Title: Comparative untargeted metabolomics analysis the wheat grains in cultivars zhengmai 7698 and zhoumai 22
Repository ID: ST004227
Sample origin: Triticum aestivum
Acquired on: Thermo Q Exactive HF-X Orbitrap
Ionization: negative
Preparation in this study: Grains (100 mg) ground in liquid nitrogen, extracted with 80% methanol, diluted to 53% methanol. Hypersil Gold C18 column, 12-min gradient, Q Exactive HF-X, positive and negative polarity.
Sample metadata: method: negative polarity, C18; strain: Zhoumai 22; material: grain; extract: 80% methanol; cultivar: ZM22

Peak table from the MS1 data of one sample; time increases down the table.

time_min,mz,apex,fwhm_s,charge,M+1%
10.54,718.856,1.5e6,8,1,30
10.55,874.483,2.0e6,8,-,-
10.55,313.079,1.8e6,6,-,-
10.56,321.210,7.6e6,8,1,17
10.56,713.497,2.9e6,17,-,-
10.56,636.350,1.6e6,7,1,55
10.57,443.247,6.0e6,5,1,34
10.58,325.275,7.4e6,5,1,23
10.58,508.341,5.9e6,8,1,31
10.58,393.262,2.1e6,5,1,21
10.60,789.449,7.8e6,4,1,40
10.60,327.254,5.0e6,5,1,25
10.60,993.412,2.5e6,6,1,57
10.60,1137.757,2.0e6,6,1,62
10.60,395.353,2.0e6,8,1,31
10.60,889.725,1.6e6,3,1,63
10.60,615.169,1.3e6,8,-,-
10.61,721.462,8.8e6,4,1,43
10.61,857.437,4.6e6,5,1,45
10.61,381.174,4.3e6,6,1,22
10.61,411.207,4.3e6,7,1,21
10.61,925.424,3.6e6,5,1,47
10.61,331.264,3.3e6,5,1,30
10.61,541.270,2.4e6,8,1,37
10.61,957.711,2.4e6,4,1,63
10.61,1025.700,2.2e6,4,1,61
10.61,339.208,1.9e6,5,1,19
10.61,1093.686,1.6e6,4,1,66
10.61,479.194,1.5e6,8,1,24
10.61,1161.674,1.4e6,4,1,67
10.62,689.174,8.2e6,8,1,29
10.62,563.336,2.5e6,6,-,-
10.62,1061.399,2.1e6,6,1,47
10.62,758.165,1.7e6,9,1,29
10.65,825.149,5.0e6,9,1,33
10.65,893.136,2.5e6,9,1,31
10.66,757.161,5.9e6,9,-,-
10.66,961.123,1.9e6,9,-,-
10.68,371.296,2.7e6,5,1,28
10.69,415.322,9.6e6,5,1,32
10.70,461.364,1.5e6,6,1,43
10.70,339.291,1.3e6,5,-,-
10.71,269.249,3.4e6,4,1,15
10.71,131.943,2.2e6,61,-,-
10.71,393.278,1.6e6,5,-,-
10.73,591.442,9.6e6,14,1,42
10.73,562.899,1.9e6,39,-,-
10.74,590.903,1.7e6,40,-,-
10.75,521.914,4.2e6,41,-,-
10.75,385.939,3.7e6,46,-,-
10.77,860.848,7.2e6,35,-,-
10.77,313.275,3.9e6,5,1,21
10.77,758.867,2.6e6,33,1,18
10.77,630.886,1.7e6,35,-,-
10.78,494.911,1.7e6,42,-,-
10.79,825.545,1.7e6,9,-,-
10.80,594.378,2.9e6,7,1,36
10.80,791.532,1.4e6,9,1,46
10.83,902.510,6.5e6,28,-,-
10.83,969.494,4.8e6,28,-,-
10.83,824.546,4.0e6,11,-,-
10.83,1105.469,2.4e6,28,1,53
10.83,1173.456,1.8e6,27,1,55
10.84,1037.482,3.9e6,26,1,53
10.84,337.236,3.3e6,5,1,20
10.84,833.554,1.9e6,7,-,-
10.84,609.187,1.3e6,5,-,-
10.85,269.249,4.6e6,5,1,20
10.85,541.199,1.5e6,5,1,27
10.87,307.264,4.9e6,6,1,25
10.87,970.498,2.3e6,28,-,-
10.87,375.252,1.8e6,5,1,26
10.87,593.479,1.4e6,6,1,42
10.88,327.291,2.7e6,5,1,24
10.89,386.940,1.5e6,43,-,-
10.91,1002.752,3.2e6,61,1,54
10.91,1007.733,1.7e6,12,-,-
10.91,426.923,1.6e6,43,-,-
10.91,308.916,1.3e6,59,-,-
10.92,976.738,7.9e6,61,1,64
10.92,771.519,5.3e6,24,1,52
10.92,1000.738,5.0e6,31,-,-
10.92,928.836,4.3e6,33,1,20
10.92,510.882,3.0e6,44,1,11
10.92,832.508,2.4e6,24,-,-
10.92,826.855,2.2e6,31,-,-
10.92,1064.811,1.9e6,33,1,22
10.93,449.364,7.7e6,5,1,30
10.93,442.894,2.8e6,44,-,-
10.93,894.842,1.6e6,32,1,22
10.93,522.915,1.6e6,41,-,-
10.94,121.028,6.1e6,45,-,-
10.94,589.901,3.9e6,40,-,-
10.94,374.907,3.1e6,46,-,-
10.94,578.869,2.9e6,43,1,12
10.94,646.857,2.5e6,36,-,-
10.94,459.421,2.3e6,9,1,35
10.95,714.845,1.8e6,34,-,-
10.95,782.832,1.4e6,34,-,-
10.95,698.631,1.6e6,17,-,-
10.96,397.311,3.2e6,5,1,28
10.98,417.241,8.5e6,8,1,23
10.98,485.229,2.0e6,8,1,25
10.98,113.988,1.9e6,133,-,-
11.00,249.964,3.0e6,80,-,-
11.01,318.952,1.7e6,58,-,-
11.03,165.055,3.3e6,5,-,-
11.03,700.493,1.7e6,9,-,-
11.05,295.264,1.5e6,6,1,25
11.06,915.606,3.7e6,8,1,56
11.06,1029.599,1.4e6,8,1,54
11.07,961.611,6.4e6,8,1,60
11.08,347.296,9.1e6,5,1,26
11.08,831.504,5.2e6,24,-,-
11.08,1001.607,1.5e6,6,1,73
11.08,393.301,1.4e6,5,1,24
11.09,489.278,4.5e6,7,1,32
11.09,657.889,2.8e6,37,-,-
11.09,696.651,2.4e6,22,1,42
11.09,955.601,2.3e6,7,1,44
11.09,283.111,2.0e6,7,-,-
11.10,712.537,7.0e6,6,1,45
11.10,758.543,2.7e6,7,1,45
11.10,224.027,1.6e6,30,-,-
11.11,807.500,8.0e6,14,1,28
11.11,874.484,5.9e6,13,1,48
11.11,239.060,4.7e6,16,-,-
11.11,672.470,2.7e6,35,1,33
11.11,996.823,2.6e6,34,-,-
11.11,1011.462,1.5e6,12,1,34
11.12,793.865,1.9e6,35,1,38
11.14,671.467,6.7e6,34,-,-
11.14,1010.458,3.1e6,12,-,-
11.14,1078.445,2.0e6,11,-,-
11.14,1146.433,1.6e6,12,1,48
11.14,225.025,1.4e6,30,-,-
11.15,942.471,4.6e6,12,1,48
11.15,383.353,3.0e6,7,1,32
11.15,690.880,2.3e6,33,-,-
11.15,730.504,2.0e6,12,1,51
11.16,238.931,2.2e6,81,-,-
11.16,937.591,2.0e6,6,1,65
11.17,395.278,5.3e6,5,1,27
11.18,983.596,4.6e6,6,1,58
11.18,711.499,1.5e6,31,-,-
11.18,281.285,1.5e6,5,-,-
11.19,367.358,1.5e6,8,1,37
11.19,511.304,1.3e6,7,1,27
11.20,693.495,1.8e6,6,1,48
11.22,419.317,2.7e6,5,1,28
11.24,827.165,3.5e6,6,1,28
11.24,895.152,2.3e6,6,1,27
11.25,555.214,8.6e6,5,1,27
11.25,487.227,8.3e6,5,1,25
11.25,623.202,6.0e6,5,1,25
11.25,759.177,4.2e6,5,1,31
11.25,589.518,1.6e6,4,1,50
11.25,963.139,1.4e6,6,1,31
11.26,419.239,7.4e6,5,1,23
11.26,691.190,5.4e6,5,1,26
11.26,383.190,1.9e6,6,1,30
11.26,601.207,1.3e6,5,1,38
11.27,397.245,2.4e6,6,1,32
11.28,682.636,9.3e6,18,1,51
11.28,413.222,2.6e6,6,1,20
11.29,417.338,9.1e6,5,1,29
11.31,437.268,2.9e6,7,1,23
11.32,577.427,1.9e6,12,1,45
11.33,397.332,1.6e6,5,1,27
11.34,695.508,7.6e6,6,1,40
11.35,294.953,6.1e6,16,-,-
11.35,353.306,4.1e6,5,1,25
11.35,430.928,2.8e6,16,1,22
11.35,498.916,2.2e6,14,1,26
11.35,728.642,2.2e6,19,1,47
11.35,634.891,1.9e6,14,1,23
11.36,362.941,7.8e6,15,1,19
11.36,144.998,2.5e6,20,1,11
11.36,566.904,2.3e6,14,1,28
11.37,747.518,9.7e6,38,1,44
11.37,718.856,5.3e6,9,-,-
11.38,786.844,3.3e6,8,-,-
11.38,117.928,3.1e6,53,-,-
11.38,854.831,1.9e6,8,1,20
11.38,117.918,1.3e6,48,-,-
11.39,650.869,7.9e6,10,1,12
11.39,754.504,1.6e6,11,1,44
11.39,769.504,1.4e6,33,-,-
11.40,226.966,6.3e6,22,-,-
11.40,666.641,1.8e6,18,1,46
11.40,742.584,1.6e6,7,1,48
11.40,133.923,1.3e6,45,-,-
11.42,695.467,6.3e6,22,-,-
11.42,839.553,1.5e6,5,1,43
11.42,628.874,1.5e6,12,1,27
11.44,309.280,8.4e6,5,1,22
11.44,116.920,4.9e6,27,-,-
11.44,159.978,2.0e6,26,-,-
11.44,987.627,1.9e6,10,-,-
11.44,377.267,1.9e6,5,1,27
